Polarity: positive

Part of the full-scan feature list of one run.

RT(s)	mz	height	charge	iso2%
1016	498.482	7.6e1	-	-
1016	533.353	6.3e1	-	-
1016	539.144	6.2e1	-	-
1016	772.214	4.2e1	-	-
1017	452.389	1.2e2	-	-
1017	441.348	1.2e2	-	-
1017	595.566	1.2e2	-	-
1017	533.465	1.0e2	-	-
1017	641.520	9.1e1	-	-
1017	525.493	9.0e1	-	-
1017	462.382	8.3e1	-	-
1017	423.340	8.2e1	-	-
1017	712.608	8.1e1	-	-
1017	663.623	7.4e1	-	-
1017	625.615	7.0e1	-	-
1017	612.157	6.1e1	-	-
1017	426.381	5.6e1	-	-
1017	749.506	5.3e1	-	-
1017	549.488	1.3e2	-	-
1017	789.432	1.0e2	-	-
1017	483.375	7.9e1	-	-
1017	696.592	7.4e1	-	-
1017	660.464	6.1e1	-	-
1017	756.646	5.6e1	-	-
1017	486.381	5.2e1	-	-
1017	368.297	5.2e1	-	-
1018	743.414	1.1e2	-	-
1018	785.433	1.1e2	-	-
1018	698.426	9.6e1	-	-
1018	760.191	9.3e1	-	-
1018	354.283	5.0e1	-	-
1018	584.481	1.0e2	-	-
1018	658.607	7.8e1	-	-
1018	489.324	5.9e1	-	-
1018	556.556	3.9e1	-	-
1019	654.573	1.0e2	-	-
1019	569.561	6.8e1	-	-
1019	691.653	5.2e1	-	-
1019	409.337	4.2e1	-	-
1019	621.576	1.2e2	-	-
